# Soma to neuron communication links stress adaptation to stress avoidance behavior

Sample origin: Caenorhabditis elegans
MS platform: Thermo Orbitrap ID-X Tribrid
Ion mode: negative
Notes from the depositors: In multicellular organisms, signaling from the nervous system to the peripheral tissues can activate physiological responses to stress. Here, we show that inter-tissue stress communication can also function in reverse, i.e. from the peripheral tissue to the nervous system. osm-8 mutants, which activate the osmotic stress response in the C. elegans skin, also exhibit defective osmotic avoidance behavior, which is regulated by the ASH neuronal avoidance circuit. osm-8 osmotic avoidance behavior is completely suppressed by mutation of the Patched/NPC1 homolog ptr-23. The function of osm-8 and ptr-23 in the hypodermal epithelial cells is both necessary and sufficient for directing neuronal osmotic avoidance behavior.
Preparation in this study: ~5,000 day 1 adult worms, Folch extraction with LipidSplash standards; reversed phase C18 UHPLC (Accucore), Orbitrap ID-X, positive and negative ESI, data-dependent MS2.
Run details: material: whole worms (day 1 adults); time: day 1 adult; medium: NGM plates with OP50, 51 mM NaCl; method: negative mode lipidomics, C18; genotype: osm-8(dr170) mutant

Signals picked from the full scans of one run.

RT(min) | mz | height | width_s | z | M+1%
10.82 | 778.559 | 4.1e4 | 8 | - | -
10.85 | 587.343 | 4.1e4 | 20 | - | -
10.85 | 367.176 | 4.0e4 | 9 | - | -
10.87 | 373.223 | 1.0e5 | 227 | - | -
10.87 | 531.281 | 1.0e5 | 212 | - | -
10.87 | 446.211 | 4.5e4 | 23 | - | -
10.87 | 585.328 | 3.9e4 | 24 | - | -
10.87 | 469.317 | 3.8e4 | 17 | - | -
10.87 | 557.296 | 3.7e4 | 17 | - | -
10.90 | 535.276 | 1.5e5 | 27 | 1 | 24
10.90 | 303.181 | 1.3e5 | 446 | - | -
10.90 | 403.161 | 7.6e4 | 212 | - | -
10.90 | 914.513 | 6.8e4 | 9 | - | -
10.90 | 509.260 | 6.0e4 | 248 | - | -
10.90 | 393.213 | 6.0e4 | 238 | - | -
10.90 | 503.213 | 5.6e4 | 15 | - | -
10.90 | 402.221 | 5.5e4 | 20 | - | -
10.90 | 448.227 | 4.8e4 | 146 | - | -
10.90 | 603.302 | 4.6e4 | 21 | - | -
10.90 | 477.306 | 4.6e4 | 41 | - | -
10.90 | 331.212 | 4.5e4 | 52 | - | -
10.90 | 537.255 | 4.3e4 | 17 | - | -
10.90 | 485.202 | 4.2e4 | 11 | - | -
10.90 | 593.318 | 3.9e4 | 24 | - | -
10.92 | 477.234 | 2.1e5 | 192 | - | -
10.92 | 861.548 | 1.1e5 | 11 | 1 | 57
10.92 | 441.249 | 7.5e4 | 52 | - | -
10.92 | 301.217 | 5.6e4 | 314 | - | -
10.92 | 515.322 | 5.4e4 | 79 | - | -
10.92 | 467.374 | 5.4e4 | 52 | - | -
10.92 | 455.301 | 5.4e4 | 195 | - | -
10.92 | 808.511 | 5.3e4 | 11 | - | -
10.92 | 619.297 | 5.1e4 | 9 | - | -
10.92 | 345.119 | 5.1e4 | 14 | - | -
10.92 | 477.197 | 4.8e4 | 50 | - | -
10.92 | 437.202 | 4.7e4 | 50 | - | -
10.92 | 409.296 | 4.6e4 | 21 | - | -
10.92 | 435.187 | 4.4e4 | 11 | - | -
10.92 | 436.227 | 4.2e4 | 21 | - | -
10.95 | 840.575 | 1.8e5 | 9 | 1 | 51
10.95 | 821.495 | 9.5e4 | 9 | - | -
10.95 | 507.244 | 7.5e4 | 88 | - | -
10.95 | 682.282 | 7.3e4 | 8 | - | -
10.95 | 481.229 | 6.1e4 | 23 | - | -
10.95 | 359.243 | 6.1e4 | 186 | - | -
10.95 | 589.286 | 5.1e4 | 94 | - | -
10.95 | 474.286 | 5.0e4 | 18 | - | -
10.95 | 499.327 | 4.8e4 | 43 | - | -
10.95 | 393.176 | 4.5e4 | 11 | - | -
10.95 | 535.239 | 4.3e4 | 12 | - | -
10.95 | 425.217 | 4.0e4 | 8 | - | -
10.95 | 469.229 | 3.7e4 | 8 | - | -
10.97 | 369.264 | 8.8e4 | 167 | - | -
10.97 | 453.234 | 5.5e4 | 18 | - | -
10.97 | 446.247 | 4.7e4 | 41 | - | -
10.97 | 420.232 | 4.4e4 | 40 | - | -
10.97 | 389.145 | 4.4e4 | 73 | - | -
10.97 | 455.374 | 4.1e4 | 20 | - | -
11.00 | 948.593 | 1.6e5 | 9 | 1 | 55
11.00 | 399.275 | 8.1e4 | 235 | - | -
11.00 | 551.271 | 6.2e4 | 344 | - | -
11.00 | 517.228 | 6.0e4 | 96 | - | -
11.00 | 385.295 | 6.0e4 | 271 | - | -
11.00 | 290.132 | 5.6e4 | 334 | - | -
11.00 | 577.323 | 5.5e4 | 149 | - | -
11.00 | 549.255 | 4.9e4 | 94 | - | -
11.00 | 373.259 | 4.5e4 | 52 | - | -
11.00 | 497.384 | 4.3e4 | 32 | - | -
11.02 | 399.202 | 1.3e5 | 292 | - | -
11.02 | 385.223 | 1.1e5 | 134 | - | -
11.02 | 487.218 | 7.3e4 | 180 | - | -
11.02 | 457.317 | 7.0e4 | 67 | - | -
11.02 | 565.286 | 6.6e4 | 69 | - | -
11.02 | 573.291 | 6.0e4 | 227 | - | -
11.02 | 605.318 | 5.7e4 | 140 | - | -
11.05 | 443.192 | 8.4e4 | 125 | - | -
11.05 | 441.285 | 6.8e4 | 142 | - | -
11.05 | 316.148 | 6.6e4 | 475 | - | -
11.05 | 561.328 | 6.5e4 | 210 | - | -
11.05 | 459.296 | 5.7e4 | 239 | - | -
11.05 | 302.169 | 5.3e4 | 23 | - | -
11.05 | 389.254 | 5.1e4 | 62 | - | -
11.05 | 651.251 | 5.1e4 | 9 | - | -
11.05 | 478.274 | 4.6e4 | 56 | - | -
11.05 | 520.284 | 4.3e4 | 18 | - | -
11.07 | 259.155 | 2.5e5 | 847 | - | -
11.07 | 699.496 | 1.9e5 | 8 | - | -
11.07 | 367.285 | 8.5e4 | 129 | - | -
11.07 | 1042.596 | 7.3e4 | 11 | - | -
11.07 | 314.010 | 6.0e4 | 168 | - | -
11.07 | 311.113 | 5.8e4 | 90 | - | -
11.07 | 453.358 | 5.0e4 | 61 | - | -
11.07 | 439.379 | 4.9e4 | 24 | - | -
11.07 | 295.155 | 4.3e4 | 41 | - | -
11.07 | 425.254 | 4.0e4 | 8 | - | -
11.10 | 881.565 | 1.2e5 | 12 | 1 | 45
11.10 | 864.574 | 8.4e4 | 9 | - | -
11.10 | 854.547 | 5.6e4 | 11 | - | -
11.10 | 469.244 | 5.5e4 | 87 | - | -
11.10 | 270.252 | 5.0e4 | 64 | - | -
11.10 | 744.554 | 4.8e4 | 9 | - | -
11.10 | 545.333 | 4.8e4 | 37 | - | -
11.13 | 309.280 | 4.8e4 | 24 | - | -
11.13 | 587.307 | 4.4e4 | 41 | - | -
11.13 | 416.022 | 4.4e4 | 17 | - | -
11.15 | 812.544 | 8.3e4 | 14 | - | -
11.15 | 435.187 | 4.3e4 | 20 | - | -
11.15 | 407.228 | 4.0e4 | 15 | - | -
11.18 | 664.396 | 2.4e5 | 9 | 1 | 39
11.18 | 662.476 | 7.1e4 | 6 | - | -
11.20 | 371.134 | 4.9e4 | 119 | - | -
11.20 | 589.359 | 3.8e4 | 24 | - | -
11.23 | 936.593 | 1.2e5 | 11 | 1 | 40
11.23 | 503.213 | 4.5e4 | 67 | - | -
11.23 | 300.117 | 4.1e4 | 18 | - | -
11.25 | 898.577 | 9.6e4 | 11 | 1 | 50
11.25 | 746.512 | 8.7e4 | 8 | - | -
11.25 | 747.516 | 7.0e4 | 9 | - | -
11.25 | 383.316 | 4.4e4 | 17 | - | -
11.25 | 325.311 | 4.3e4 | 35 | - | -
11.25 | 557.333 | 3.7e4 | 12 | - | -
11.28 | 832.510 | 1.7e5 | 9 | 1 | 49
11.28 | 778.559 | 1.4e5 | 9 | 1 | 50
11.28 | 775.596 | 8.2e4 | 9 | 1 | 50
11.28 | 808.511 | 7.4e4 | 9 | - | -
11.28 | 434.211 | 6.7e4 | 187 | - | -
11.28 | 483.369 | 4.5e4 | 82 | - | -
11.28 | 393.176 | 4.1e4 | 14 | - | -
11.28 | 551.307 | 3.9e4 | 24 | - | -
11.30 | 315.181 | 1.6e5 | 481 | - | -
11.30 | 358.195 | 6.5e4 | 253 | - | -
11.30 | 589.323 | 5.8e4 | 303 | - | -
11.30 | 267.160 | 5.0e4 | 136 | - | -
11.30 | 513.307 | 4.9e4 | 58 | - | -
11.30 | 811.548 | 4.8e4 | 9 | - | -
11.30 | 461.312 | 4.5e4 | 17 | - | -
11.30 | 339.217 | 4.1e4 | 35 | - | -
11.30 | 305.197 | 3.9e4 | 23 | - | -
11.30 | 297.098 | 3.8e4 | 12 | - | -
11.33 | 417.249 | 1.2e5 | 171 | - | -
11.33 | 416.237 | 5.9e4 | 193 | - | -
11.33 | 478.237 | 5.4e4 | 145 | - | -
11.33 | 281.176 | 5.4e4 | 43 | - | -
11.33 | 353.306 | 5.2e4 | 82 | - | -
11.33 | 409.332 | 5.0e4 | 20 | - | -
11.33 | 409.296 | 4.9e4 | 8 | - | -
11.33 | 1472.069 | 4.9e4 | 18 | - | -
11.33 | 471.296 | 4.7e4 | 46 | - | -
11.33 | 439.306 | 4.6e4 | 30 | - | -
11.33 | 367.176 | 4.4e4 | 26 | - | -
11.33 | 327.108 | 4.3e4 | 69 | - | -
11.33 | 561.255 | 4.1e4 | 69 | - | -
11.35 | 563.468 | 1.8e5 | 11 | 1 | 37
11.35 | 397.296 | 5.7e4 | 161 | - | -
11.35 | 273.978 | 5.1e4 | 37 | - | -
11.35 | 543.317 | 4.3e4 | 43 | - | -
11.38 | 531.317 | 7.8e4 | 136 | - | -
11.38 | 487.291 | 7.1e4 | 167 | - | -
11.38 | 261.171 | 5.5e4 | 125 | - | -
11.38 | 557.296 | 3.9e4 | 53 | - | -
11.38 | 479.213 | 3.7e4 | 15 | - | -
11.40 | 886.578 | 1.2e5 | 14 | 1 | 38
11.40 | 845.565 | 8.6e4 | 14 | 1 | 48
11.40 | 471.259 | 8.6e4 | 140 | - | -
11.40 | 757.501 | 5.3e4 | 6 | - | -
11.40 | 254.220 | 3.9e4 | 15 | - | -
11.43 | 1006.596 | 5.7e4 | 9 | - | -
11.43 | 474.242 | 4.2e4 | 37 | - | -
11.43 | 455.374 | 4.0e4 | 23 | - | -
11.43 | 647.328 | 3.8e4 | 30 | - | -
11.43 | 537.346 | 3.7e4 | 11 | - | -
11.45 | 770.494 | 7.9e4 | 21 | - | -
11.45 | 881.609 | 5.9e4 | 23 | - | -
11.45 | 607.333 | 5.0e4 | 56 | - | -
11.45 | 892.606 | 4.8e4 | 12 | - | -
11.45 | 415.306 | 4.3e4 | 61 | - | -
11.48 | 758.533 | 7.1e4 | 15 | - | -
11.48 | 447.187 | 6.3e4 | 110 | - | -
11.48 | 270.215 | 4.3e4 | 46 | - | -
11.48 | 445.171 | 3.7e4 | 8 | - | -
11.51 | 808.549 | 1.1e5 | 9 | - | -
11.51 | 804.554 | 7.1e4 | 8 | - | -
11.51 | 513.270 | 4.8e4 | 107 | - | -
11.51 | 619.333 | 3.9e4 | 32 | - | -
11.51 | 309.280 | 3.9e4 | 9 | - | -
11.51 | 302.169 | 3.7e4 | 11 | - | -
11.53 | 796.510 | 1.0e5 | 8 | - | -
11.53 | 313.202 | 8.8e4 | 108 | - | -
11.53 | 824.543 | 4.8e4 | 6 | - | -
11.53 | 284.122 | 4.1e4 | 8 | - | -
11.56 | 761.533 | 1.5e5 | 12 | 1 | 49
11.56 | 808.511 | 5.5e4 | 15 | - | -
11.56 | 499.327 | 4.3e4 | 20 | - | -
11.56 | 348.174 | 3.8e4 | 14 | - | -
11.56 | 357.119 | 3.8e4 | 14 | - | -
11.56 | 411.238 | 3.7e4 | 12 | - | -
11.58 | 819.550 | 8.6e4 | 14 | - | -
11.58 | 802.560 | 7.0e4 | 9 | - | -
11.58 | 676.492 | 5.8e4 | 11 | - | -
11.58 | 258.143 | 5.2e4 | 231 | - | -
